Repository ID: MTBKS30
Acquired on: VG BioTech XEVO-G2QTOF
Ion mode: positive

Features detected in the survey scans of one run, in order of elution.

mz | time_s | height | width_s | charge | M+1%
730.188 | 206 | 1.8e2 | 5 | - | -
478.155 | 206 | 1.5e2 | 6 | - | -
148.061 | 206 | 1.2e2 | 5 | - | -
177.056 | 206 | 2.5e2 | 4 | - | -
331.042 | 206 | 1.6e2 | 5 | - | -
128.949 | 208 | 2.5e2 | 4 | - | -
165.090 | 208 | 1.6e2 | 9 | - | -
123.080 | 208 | 1.4e2 | 8 | - | -
130.964 | 208 | 3.7e2 | 5 | - | -
135.115 | 208 | 2.7e2 | 2 | - | -
400.223 | 208 | 1.9e2 | 3 | - | -
141.956 | 208 | 1.5e2 | 8 | - | -
451.160 | 208 | 1.4e2 | 3 | - | -
426.162 | 209 | 1.4e2 | 2 | - | -
188.957 | 209 | 1.3e2 | 6 | - | -
190.129 | 209 | 1.3e2 | 3 | - | -
227.125 | 209 | 1.3e2 | 7 | - | -
111.018 | 209 | 3.0e2 | 3 | - | -
595.165 | 209 | 2.1e2 | 4 | - | -
421.139 | 209 | 2.1e2 | 3 | - | -
149.928 | 209 | 1.2e2 | 9 | - | -
163.112 | 210 | 1.9e2 | 3 | - | -
215.078 | 210 | 1.8e2 | 3 | - | -
595.188 | 210 | 1.3e2 | 4 | - | -
153.124 | 210 | 1.1e2 | 5 | - | -
199.988 | 211 | 2.5e2 | 7 | - | -
199.134 | 211 | 2.4e2 | 3 | - | -
270.006 | 211 | 1.4e2 | 4 | - | -
179.037 | 211 | 1.2e2 | 3 | - | -
130.007 | 212 | 2.7e2 | 10 | - | -
141.960 | 212 | 1.3e2 | 4 | - | -
147.931 | 213 | 1.7e2 | 8 | - | -
197.116 | 213 | 1.7e2 | 4 | - | -
308.094 | 213 | 1.6e2 | 3 | - | -
111.984 | 213 | 1.5e2 | 7 | - | -
183.098 | 213 | 1.2e2 | 6 | - | -
571.185 | 214 | 1.6e2 | 6 | - | -
182.983 | 214 | 2.3e2 | 10 | - | -
164.039 | 214 | 2.0e2 | 3 | - | -
102.012 | 215 | 3.1e2 | 5 | - | -
240.159 | 215 | 1.4e2 | 3 | - | -
186.955 | 215 | 3.0e2 | 16 | - | -
202.953 | 215 | 1.9e2 | 6 | - | -
345.132 | 215 | 1.3e2 | 5 | - | -
225.148 | 217 | 1.8e2 | 3 | - | -
183.101 | 217 | 1.2e2 | 5 | - | -
154.990 | 217 | 2.6e2 | 5 | - | -
171.995 | 217 | 2.4e2 | 3 | - | -
156.968 | 217 | 1.4e2 | 3 | - | -
98.983 | 217 | 1.2e2 | 5 | - | -
130.047 | 217 | 1.1e2 | 5 | - | -
111.018 | 217 | 2.3e2 | 5 | - | -
113.964 | 217 | 1.2e2 | 4 | - | -
444.599 | 218 | 1.5e2 | 3 | - | -
494.585 | 219 | 2.6e2 | 2 | - | -
153.129 | 219 | 1.2e2 | 3 | - | -
494.091 | 219 | 1.2e2 | 3 | - | -
171.992 | 219 | 2.1e2 | 2 | - | -
443.298 | 219 | 2.6e2 | 3 | - | -
149.930 | 219 | 1.4e2 | 2 | - | -
110.024 | 219 | 1.3e2 | 3 | - | -
143.040 | 220 | 2.2e2 | 3 | - | -
443.307 | 220 | 2.1e2 | 3 | - | -
493.587 | 220 | 1.9e2 | 4 | - | -
102.014 | 220 | 1.2e2 | 5 | - | -
210.147 | 221 | 1.6e2 | 3 | - | -
130.006 | 221 | 1.6e2 | 3 | - | -
407.072 | 221 | 1.4e2 | 4 | - | -
112.016 | 221 | 1.3e2 | 9 | - | -
465.100 | 221 | 2.5e2 | 3 | - | -
935.230 | 221 | 2.5e2 | 5 | - | -
393.057 | 221 | 1.2e2 | 5 | - | -
171.993 | 222 | 2.5e2 | 16 | - | -
355.102 | 222 | 2.4e2 | 4 | - | -
535.612 | 222 | 1.5e2 | 3 | - | -
130.013 | 222 | 2.1e2 | 5 | - | -
834.278 | 222 | 1.9e2 | 3 | - | -
914.235 | 222 | 1.4e2 | 5 | - | -
444.599 | 222 | 1.3e2 | 3 | - | -
219.150 | 223 | 3.0e2 | 3 | - | -
113.965 | 223 | 1.5e2 | 2 | - | -
522.123 | 223 | 1.2e2 | 6 | - | -
936.235 | 223 | 1.2e2 | 5 | - | -
482.624 | 223 | 1.5e2 | 3 | - | -
528.613 | 223 | 1.3e2 | 3 | - | -
518.631 | 223 | 1.3e2 | 6 | - | -
422.104 | 224 | 2.2e2 | 5 | - | -
526.617 | 224 | 2.3e2 | 5 | - | -
935.222 | 224 | 2.2e2 | 5 | - | -
527.624 | 224 | 1.3e2 | 6 | - | -
527.612 | 226 | 2.2e2 | 5 | - | -
111.024 | 226 | 1.9e2 | 5 | - | -
412.217 | 226 | 3.3e2 | 3 | - | -
295.092 | 226 | 2.9e2 | 5 | - | -
293.101 | 226 | 1.5e2 | 7 | - | -
165.056 | 227 | 2.5e2 | 5 | - | -
102.011 | 228 | 2.3e2 | 2 | - | -
165.053 | 228 | 2.2e2 | 4 | - | -
110.022 | 228 | 2.2e2 | 6 | - | -
156.967 | 228 | 1.4e2 | 5 | - | -
